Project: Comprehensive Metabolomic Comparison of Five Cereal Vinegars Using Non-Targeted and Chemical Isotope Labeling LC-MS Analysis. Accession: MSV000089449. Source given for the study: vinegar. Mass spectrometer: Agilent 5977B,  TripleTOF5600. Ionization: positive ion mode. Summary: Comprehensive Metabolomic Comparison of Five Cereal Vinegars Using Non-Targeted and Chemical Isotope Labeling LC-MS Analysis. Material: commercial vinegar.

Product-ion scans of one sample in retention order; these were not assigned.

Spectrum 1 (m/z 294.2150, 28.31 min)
msms <- data.frame(x = c(55.940, 65.039, 66.047, 69.034, 84.957, 91.056, 98.978, 119.082, 161.090, 161.101, 172.861, 192.938, 234.136),
  int = c(9, 5, 15, 20, 6, 23, 18, 13, 8, 8, 100, 34, 9))

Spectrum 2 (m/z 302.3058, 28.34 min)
msms <- data.frame(x = c(84.957, 160.983, 170.857, 267.191),
  int = c(96, 40, 41, 100))

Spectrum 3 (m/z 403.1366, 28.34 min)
msms <- data.frame(x = c(65.037, 92.048, 113.959, 129.006, 129.019, 154.066, 193.920, 241.118, 256.798, 295.085, 296.073, 362.115, 385.059, 385.093, 403.136),
  int = c(12, 14, 48, 5, 27, 17, 44, 15, 23, 40, 32, 27, 18, 100, 28))

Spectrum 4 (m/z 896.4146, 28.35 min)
msms <- data.frame(x = c(69.035, 155.073, 345.153, 431.179, 431.198, 896.410),
  int = c(24, 39, 30, 8, 4, 100))

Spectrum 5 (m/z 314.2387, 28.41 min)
msms <- data.frame(x = c(55.937, 84.961, 156.889, 192.091, 200.864, 207.028, 248.990, 265.024, 278.211, 281.054),
  int = c(6, 14, 21, 4, 12, 16, 9, 58, 9, 100))

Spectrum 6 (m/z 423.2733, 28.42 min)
msms <- data.frame(x = c(217.053, 261.045),
  int = c(100, 37))

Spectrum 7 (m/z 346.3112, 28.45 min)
msms <- data.frame(x = c(57.071, 84.961, 98.986, 114.071, 284.302, 310.284, 310.307, 346.316),
  int = c(5, 6, 7, 10, 15, 54, 16, 100))

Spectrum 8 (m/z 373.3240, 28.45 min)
msms <- data.frame(x = c(73.049, 74.052, 135.010, 178.968, 207.042, 209.024, 250.960, 250.980, 251.962, 252.967, 267.005, 267.996, 268.996, 270.982, 281.054, 283.051, 356.116, 357.070),
  int = c(32, 6, 6, 11, 7, 5, 5, 28, 10, 41, 53, 8, 100, 13, 12, 20, 6, 55))

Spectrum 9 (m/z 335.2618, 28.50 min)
msms <- data.frame(x = c(67.059, 68.058, 112.986, 124.987, 149.026, 199.135, 200.134),
  int = c(33, 17, 11, 17, 86, 100, 100))

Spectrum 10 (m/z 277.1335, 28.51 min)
msms <- data.frame(x = c(151.055, 152.058, 156.886, 178.065, 194.935, 205.074, 206.083, 207.092, 234.077, 235.084, 277.132),
  int = c(8, 3, 4, 4, 7, 100, 72, 6, 78, 37, 73))

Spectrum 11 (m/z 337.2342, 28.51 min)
msms <- data.frame(x = c(56.967, 79.053, 84.960, 149.130, 162.836, 244.960, 254.846, 254.853, 337.237),
  int = c(12, 2, 7, 3, 10, 8, 13, 21, 100))

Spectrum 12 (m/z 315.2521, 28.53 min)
msms <- data.frame(x = c(55.063, 69.073, 81.069, 91.059, 93.067, 95.077, 97.099, 107.088, 131.092, 133.106, 158.884, 176.976, 181.166, 201.858, 207.036, 245.082, 273.947, 279.229),
  int = c(38, 14, 31, 16, 25, 25, 25, 18, 39, 30, 43, 34, 35, 24, 49, 13, 42, 100))

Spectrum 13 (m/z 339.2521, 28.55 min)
msms <- data.frame(x = c(139.109, 294.116, 339.251),
  int = c(7, 40, 100))

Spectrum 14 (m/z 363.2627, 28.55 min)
msms <- data.frame(x = c(122.083, 163.084, 187.129, 191.139, 203.146, 214.920, 217.053, 219.151, 247.178, 261.038, 317.257, 345.256, 346.234),
  int = c(9, 10, 10, 8, 8, 8, 20, 4, 15, 31, 7, 100, 7))

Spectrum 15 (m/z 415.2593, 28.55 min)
msms <- data.frame(x = c(56.969, 91.057, 107.088, 119.086, 145.106, 200.103, 228.164, 256.147, 256.167, 284.149, 355.214),
  int = c(5, 10, 5, 100, 8, 25, 30, 10, 86, 11, 12))

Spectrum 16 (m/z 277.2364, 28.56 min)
msms <- data.frame(x = c(159.114, 179.107, 205.076, 205.090, 206.085, 234.082, 235.079, 235.097, 235.169, 247.091),
  int = c(3, 4, 77, 17, 77, 100, 12, 8, 24, 16))

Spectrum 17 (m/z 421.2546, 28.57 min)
msms <- data.frame(x = c(150.032, 361.238, 421.248),
  int = c(7, 16, 100))

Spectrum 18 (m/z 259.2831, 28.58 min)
msms <- data.frame(x = c(57.075, 71.934, 91.054, 127.882, 128.051, 139.864, 145.099, 171.847, 171.858, 189.867, 259.286),
  int = c(11, 13, 35, 17, 42, 100, 9, 19, 60, 89, 91))

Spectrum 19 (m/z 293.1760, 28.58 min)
msms <- data.frame(x = c(84.958, 91.057, 93.074, 101.061, 113.055, 134.101, 149.023, 151.107, 200.998, 201.045, 201.062, 209.126, 210.901, 237.121, 247.163),
  int = c(4, 100, 4, 6, 6, 19, 37, 10, 12, 19, 9, 6, 33, 3, 3))

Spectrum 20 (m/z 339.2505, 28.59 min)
msms <- data.frame(x = c(55.056, 175.146, 177.946, 281.047, 292.905, 294.104, 339.250),
  int = c(12, 43, 14, 73, 37, 93, 100))

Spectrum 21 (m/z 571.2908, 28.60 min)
msms <- data.frame(x = c(357.225, 357.255, 373.218, 373.246, 415.280, 481.262, 569.435, 571.284),
  int = c(11, 2, 19, 5, 8, 9, 1, 100))

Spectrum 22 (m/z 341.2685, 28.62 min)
msms <- data.frame(x = c(55.057, 79.053, 91.051, 152.061, 152.069, 165.070, 167.088, 182.069, 228.094, 229.035, 229.053, 247.043, 265.064),
  int = c(11, 18, 24, 100, 12, 33, 26, 27, 31, 15, 23, 16, 54))

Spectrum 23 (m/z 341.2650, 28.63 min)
msms <- data.frame(x = c(65.040, 77.043, 81.071, 91.056, 119.079, 149.095, 150.048, 151.054, 152.060, 165.071, 168.055, 182.067, 210.993, 215.030, 229.049, 247.062, 265.079, 277.218),
  int = c(13, 13, 20, 43, 11, 17, 20, 17, 100, 81, 14, 19, 46, 15, 25, 36, 23, 29))

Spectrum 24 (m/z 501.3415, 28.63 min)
msms <- data.frame(x = c(57.035, 75.046, 131.065, 133.066, 149.078, 149.087, 151.075, 189.126, 207.131, 221.128, 279.185, 279.200, 445.287),
  int = c(4, 12, 20, 74, 19, 9, 100, 84, 51, 4, 34, 26, 37))

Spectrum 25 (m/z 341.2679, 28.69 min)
msms <- data.frame(x = c(81.073, 91.058, 95.088, 151.058, 152.057, 152.070, 165.073, 166.082, 167.088, 182.081, 228.092, 229.036, 229.046, 241.098, 265.068, 277.210, 295.225),
  int = c(28, 85, 13, 8, 63, 59, 62, 71, 18, 37, 52, 31, 31, 11, 33, 11, 100))

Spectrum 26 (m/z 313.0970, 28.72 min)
msms <- data.frame(x = c(55.935, 67.061, 72.937, 91.056, 93.068, 97.973, 117.067, 121.107, 135.119, 149.018, 165.133, 205.026, 209.010, 230.886, 269.033, 277.213, 295.214),
  int = c(9, 10, 23, 63, 17, 31, 13, 9, 23, 40, 5, 11, 50, 29, 6, 100, 27))

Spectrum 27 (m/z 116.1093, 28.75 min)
msms <- data.frame(x = c(55.058, 55.937, 57.073, 57.938, 59.054, 68.051, 70.065, 71.931, 74.936, 82.069, 88.076),
  int = c(16, 40, 18, 20, 12, 3, 100, 20, 65, 5, 4))

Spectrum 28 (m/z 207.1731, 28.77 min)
msms <- data.frame(x = c(67.056, 73.051, 89.059, 93.077, 98.977, 117.003, 165.073, 191.001),
  int = c(4, 9, 5, 10, 29, 17, 21, 100))

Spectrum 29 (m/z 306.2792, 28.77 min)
msms <- data.frame(x = c(55.056, 81.069, 95.084, 171.140, 173.962),
  int = c(23, 55, 30, 100, 60))

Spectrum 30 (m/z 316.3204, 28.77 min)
msms <- data.frame(x = c(57.071, 84.959, 88.077),
  int = c(13, 33, 100))

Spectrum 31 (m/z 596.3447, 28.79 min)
msms <- data.frame(x = c(123.010, 151.118, 163.101, 163.111, 219.166, 219.176, 293.199, 293.220, 356.091, 365.250, 365.274),
  int = c(5, 4, 6, 4, 7, 12, 8, 15, 20, 9, 100))

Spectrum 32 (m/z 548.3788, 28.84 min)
msms <- data.frame(x = c(75.045, 83.090, 119.088, 131.064, 147.101, 149.083, 149.126, 161.129, 163.111, 177.129, 219.176, 221.129, 365.233, 365.267, 531.320, 531.348, 531.358, 548.373),
  int = c(9, 5, 5, 5, 5, 14, 6, 5, 13, 13, 16, 8, 4, 100, 10, 38, 7, 25))

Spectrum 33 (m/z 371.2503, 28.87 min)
msms <- data.frame(x = c(73.048, 101.061, 111.043, 129.055, 133.013, 149.044, 178.962, 206.991, 207.034, 222.938, 248.989, 250.969, 265.020, 266.999, 268.975, 281.049, 285.014, 355.071),
  int = c(31, 3, 5, 6, 4, 4, 5, 5, 5, 7, 17, 46, 12, 100, 6, 20, 4, 42))

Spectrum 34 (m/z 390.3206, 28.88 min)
msms <- data.frame(x = c(73.046, 73.051, 75.052, 84.053, 250.968, 250.985, 252.952, 252.968, 266.991, 267.012, 267.030, 268.997, 283.063, 293.212, 356.056, 357.067, 357.080, 373.093),
  int = c(8, 34, 12, 11, 28, 29, 14, 55, 14, 32, 14, 99, 15, 10, 11, 100, 56, 70))

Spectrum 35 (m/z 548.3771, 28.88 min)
msms <- data.frame(x = c(75.044, 149.084, 163.106, 219.177, 221.141, 293.213, 365.250, 365.263, 365.287),
  int = c(4, 29, 21, 14, 14, 77, 18, 100, 14))

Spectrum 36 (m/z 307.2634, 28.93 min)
msms <- data.frame(x = c(64.984, 82.991, 84.958, 95.084, 98.976, 111.084, 113.872, 129.863, 133.099, 145.862, 219.152, 219.862),
  int = c(5, 100, 17, 18, 42, 49, 13, 21, 21, 51, 36, 14))

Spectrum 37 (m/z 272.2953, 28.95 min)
msms <- data.frame(x = c(55.936, 84.958, 112.901, 140.923, 156.891, 180.077),
  int = c(8, 10, 16, 9, 100, 5))

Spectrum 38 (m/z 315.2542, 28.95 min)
msms <- data.frame(x = c(84.962, 86.096, 93.069, 208.040, 279.237),
  int = c(55, 72, 12, 37, 100))

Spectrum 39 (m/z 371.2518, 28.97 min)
msms <- data.frame(x = c(73.049, 101.061, 111.044, 129.054, 133.011, 178.961, 206.998, 207.033, 222.938, 248.988, 250.967, 265.020, 266.999, 268.979, 281.052, 355.070),
  int = c(33, 3, 3, 6, 4, 4, 3, 6, 6, 16, 43, 13, 100, 5, 22, 44))

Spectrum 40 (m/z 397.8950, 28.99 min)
msms <- data.frame(x = c(74.934, 118.918, 154.904, 172.863, 174.943, 210.931, 264.863, 264.880, 356.846, 356.870),
  int = c(19, 13, 6, 100, 19, 49, 12, 12, 5, 32))

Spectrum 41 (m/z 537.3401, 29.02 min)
msms <- data.frame(x = c(147.066, 259.102, 259.118, 265.023, 266.018, 281.052, 282.043, 282.058, 326.976, 327.959, 342.002, 415.018, 416.026, 520.135, 537.335),
  int = c(9, 2, 13, 11, 11, 38, 19, 26, 6, 11, 2, 7, 17, 5, 100))

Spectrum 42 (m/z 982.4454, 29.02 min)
msms <- data.frame(x = c(155.069, 155.079, 241.103, 277.130, 283.052, 345.164, 431.180, 689.306, 982.442),
  int = c(18, 5, 12, 6, 9, 12, 4, 7, 100))

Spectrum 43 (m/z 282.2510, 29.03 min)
msms <- data.frame(x = c(55.056, 56.970, 57.072, 84.962, 97.101, 106.064, 134.092, 144.095, 152.034, 192.003, 249.988, 266.021),
  int = c(5, 5, 42, 13, 7, 33, 73, 17, 26, 29, 100, 34))

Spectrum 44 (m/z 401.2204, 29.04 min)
msms <- data.frame(x = c(337.196, 337.213, 355.211),
  int = c(11, 14, 100))

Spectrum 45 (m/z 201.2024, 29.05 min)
msms <- data.frame(x = c(55.937, 56.945, 56.966, 70.028, 70.956, 72.941, 80.048, 83.052, 84.939, 97.966, 100.935, 100.972, 112.952, 115.051, 129.061, 141.955, 141.963, 144.959),
  int = c(31, 100, 8, 6, 6, 10, 9, 5, 7, 71, 24, 5, 5, 5, 6, 22, 16, 5))

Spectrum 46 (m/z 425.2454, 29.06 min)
msms <- data.frame(x = c(173.095, 249.070, 249.106, 253.102, 254.122, 267.084, 307.128, 307.152, 319.138, 323.174, 337.150, 337.172, 355.149, 355.159, 355.172, 389.221, 389.241, 425.239),
  int = c(8, 14, 6, 22, 5, 16, 18, 8, 43, 52, 18, 11, 5, 6, 33, 16, 8, 100))

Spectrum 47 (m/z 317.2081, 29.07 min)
msms <- data.frame(x = c(55.061, 55.937, 56.964, 81.073, 84.959, 97.101, 98.976, 100.936, 112.900, 135.083, 137.001, 144.892, 168.003, 190.888, 198.911, 201.104, 230.888, 256.261),
  int = c(49, 69, 60, 24, 36, 39, 52, 26, 28, 46, 46, 48, 85, 55, 37, 56, 100, 42))

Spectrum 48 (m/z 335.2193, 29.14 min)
msms <- data.frame(x = c(121.033, 149.020, 156.891, 178.061, 200.142, 216.941, 261.065, 335.216),
  int = c(11, 36, 9, 7, 28, 7, 12, 100))

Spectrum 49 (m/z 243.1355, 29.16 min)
msms <- data.frame(x = c(51.028, 55.938, 56.942, 56.969, 72.938, 81.074, 84.964, 91.048, 95.082, 113.961, 127.062, 141.954, 143.084, 145.068, 148.111, 156.886, 160.992, 173.863),
  int = c(21, 30, 31, 26, 15, 16, 32, 17, 25, 31, 20, 93, 28, 21, 28, 29, 100, 15))

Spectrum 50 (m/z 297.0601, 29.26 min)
msms <- data.frame(x = c(59.993, 73.049, 76.953, 84.959, 88.023, 116.054, 148.024, 178.999, 190.997, 192.982, 202.999, 205.016, 207.034, 248.986, 265.019, 266.994, 281.051),
  int = c(10, 9, 4, 3, 14, 18, 15, 8, 20, 7, 6, 12, 21, 66, 51, 5, 100))

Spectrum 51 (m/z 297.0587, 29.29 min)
msms <- data.frame(x = c(88.024, 116.055, 148.015, 148.023, 162.970, 176.979, 188.997, 191.001, 192.984, 205.019, 207.030, 207.040, 220.959, 248.990, 265.017, 267.002, 279.227, 281.052),
  int = c(7, 14, 4, 7, 6, 5, 13, 36, 10, 12, 24, 8, 13, 67, 100, 6, 6, 100))

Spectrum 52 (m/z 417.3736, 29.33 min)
msms <- data.frame(x = c(100.076, 118.087, 119.089, 121.064, 179.137, 279.228, 285.935, 295.076, 311.855, 356.300, 356.319, 367.069, 385.076, 385.101, 399.110, 399.352, 400.085, 417.378),
  int = c(7, 20, 7, 15, 8, 10, 8, 11, 8, 13, 100, 17, 26, 14, 9, 79, 9, 88))

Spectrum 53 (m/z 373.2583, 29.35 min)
msms <- data.frame(x = c(73.048, 74.050, 75.048, 178.962, 180.961, 207.013, 224.935, 250.967, 250.996, 252.165, 252.964, 266.994, 267.010, 267.999, 268.996, 283.043, 357.065, 357.085),
  int = c(28, 7, 10, 9, 7, 8, 9, 11, 6, 8, 62, 17, 16, 22, 100, 17, 51, 8))

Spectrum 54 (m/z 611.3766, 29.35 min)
msms <- data.frame(x = c(73.049, 147.066, 148.062, 221.084, 222.083, 265.009, 267.001, 267.995, 281.051, 282.047, 355.073, 356.070, 384.959, 400.983, 401.985, 415.038, 578.124, 611.376),
  int = c(9, 10, 4, 26, 19, 7, 32, 21, 34, 20, 66, 78, 6, 8, 22, 5, 13, 100))

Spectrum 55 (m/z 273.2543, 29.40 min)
msms <- data.frame(x = c(55.060, 55.942, 72.937, 79.058, 81.071, 84.089, 138.969, 150.054, 157.101, 230.247, 255.175),
  int = c(43, 22, 25, 26, 7, 7, 26, 27, 28, 100, 12))

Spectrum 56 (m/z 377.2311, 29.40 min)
msms <- data.frame(x = c(67.058, 129.019, 167.087, 359.309, 377.232),
  int = c(13, 4, 4, 6, 100))

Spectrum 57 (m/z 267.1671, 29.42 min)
msms <- data.frame(x = c(56.968, 57.071, 62.966, 77.039, 80.973, 81.070, 98.985, 105.028, 105.035, 149.064, 156.889, 178.966, 184.885, 207.107, 222.935, 248.985, 250.970, 267.165),
  int = c(7, 4, 4, 5, 12, 4, 100, 4, 8, 7, 46, 7, 32, 5, 8, 5, 5, 4))

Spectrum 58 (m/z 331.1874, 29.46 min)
msms <- data.frame(x = c(57.076, 80.972, 84.961, 98.984, 139.053, 156.889, 167.057, 176.987, 230.893, 241.053, 267.022, 278.213, 285.023, 295.022, 296.227, 296.234, 313.030, 313.050),
  int = c(9, 10, 8, 100, 19, 7, 10, 9, 12, 19, 9, 9, 7, 27, 7, 11, 39, 9))

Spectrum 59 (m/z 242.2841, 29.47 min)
msms <- data.frame(x = c(55.059, 56.946, 57.076, 72.940, 81.031, 96.962, 97.973, 98.979, 100.931, 113.960, 156.864, 172.865, 200.857, 224.074, 242.283),
  int = c(5, 10, 5, 70, 6, 25, 64, 19, 10, 7, 8, 77, 18, 77, 100))

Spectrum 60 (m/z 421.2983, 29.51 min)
msms <- data.frame(x = c(130.085, 130.093, 144.095, 151.034, 247.160, 259.164),
  int = c(15, 8, 5, 21, 13, 100))

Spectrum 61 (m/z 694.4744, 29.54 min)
msms <- data.frame(x = c(75.048, 101.059, 147.077, 149.082, 165.089, 189.136, 221.141, 271.150, 321.239, 321.271, 327.183, 677.440),
  int = c(4, 14, 5, 6, 11, 6, 16, 17, 13, 17, 17, 100))

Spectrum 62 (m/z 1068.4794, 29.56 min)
msms <- data.frame(x = c(69.034, 155.069, 241.095, 241.109, 277.135, 327.145, 345.153, 413.184, 431.191, 499.203, 517.231, 535.224, 603.259, 861.364, 965.409, 965.435, 1015.468, 1068.489),
  int = c(3, 16, 2, 5, 3, 9, 12, 5, 5, 4, 9, 3, 3, 6, 3, 4, 3, 100))

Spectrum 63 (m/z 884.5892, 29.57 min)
msms <- data.frame(x = c(73.064, 147.093, 147.105, 149.078, 701.496, 867.552, 867.586, 867.619, 884.597),
  int = c(4, 8, 5, 6, 18, 27, 100, 27, 90))

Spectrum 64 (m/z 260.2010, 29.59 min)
msms <- data.frame(x = c(172.857, 174.090, 188.106, 189.113, 204.137),
  int = c(5, 10, 52, 16, 100))

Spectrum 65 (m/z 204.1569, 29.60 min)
msms <- data.frame(x = c(77.037, 119.082, 120.083, 128.062, 130.064, 131.075, 146.100, 174.091, 188.107, 189.114),
  int = c(4, 5, 7, 7, 7, 8, 8, 16, 100, 32))

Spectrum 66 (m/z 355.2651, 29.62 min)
msms <- data.frame(x = c(73.048, 91.059, 98.984, 165.074, 166.092, 207.031, 250.969, 266.998),
  int = c(57, 27, 5, 24, 18, 7, 90, 100))

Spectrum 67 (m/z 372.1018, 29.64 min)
msms <- data.frame(x = c(73.049, 74.047, 129.055, 133.014, 149.049, 179.965, 208.028, 223.931, 249.991, 250.969, 251.967, 265.017, 266.018, 266.996, 267.999, 281.052, 282.046, 356.069),
  int = c(40, 10, 7, 11, 11, 7, 10, 10, 26, 16, 40, 6, 19, 51, 100, 20, 20, 49))

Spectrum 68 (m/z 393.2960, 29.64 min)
msms <- data.frame(x = c(129.025, 149.025, 150.030, 151.029, 347.159, 393.302),
  int = c(4, 19, 34, 21, 45, 100))

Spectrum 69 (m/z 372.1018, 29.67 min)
msms <- data.frame(x = c(73.049, 74.048, 129.054, 133.012, 150.047, 207.040, 222.940, 248.984, 249.977, 249.993, 250.973, 251.973, 266.018, 267.009, 267.996, 282.049, 356.058, 356.077),
  int = c(36, 8, 11, 9, 7, 13, 18, 16, 8, 9, 22, 42, 6, 17, 100, 28, 11, 22))

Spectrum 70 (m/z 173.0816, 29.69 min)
msms <- data.frame(x = c(55.939, 62.981, 70.049, 71.066, 72.940, 76.025, 84.960, 88.010, 88.021, 90.905, 90.975, 103.035, 131.930, 132.008),
  int = c(5, 35, 7, 23, 29, 44, 12, 6, 12, 100, 12, 17, 39, 7))

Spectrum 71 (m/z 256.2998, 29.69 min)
msms <- data.frame(x = c(84.961, 84.968, 89.061, 140.919, 167.068, 256.303),
  int = c(2, 6, 10, 25, 3, 100))

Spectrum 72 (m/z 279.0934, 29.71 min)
msms <- data.frame(x = c(65.041, 93.033, 121.028, 149.023, 201.045, 279.095),
  int = c(4, 5, 10, 100, 17, 13))

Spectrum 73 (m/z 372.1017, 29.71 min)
msms <- data.frame(x = c(73.049, 74.049, 133.025, 207.036, 208.032, 222.935, 223.938, 249.987, 250.966, 251.966, 266.997, 267.999, 268.972, 269.977, 282.052, 355.066, 356.073, 356.089),
  int = c(46, 8, 8, 8, 12, 8, 14, 17, 21, 46, 46, 100, 7, 15, 15, 8, 33, 13))

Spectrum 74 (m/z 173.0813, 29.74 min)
msms <- data.frame(x = c(55.935, 56.947, 62.983, 70.056, 76.022, 88.014, 90.902, 90.977, 103.029, 131.928, 131.999, 173.083),
  int = c(16, 11, 14, 5, 18, 8, 100, 9, 18, 17, 3, 74))
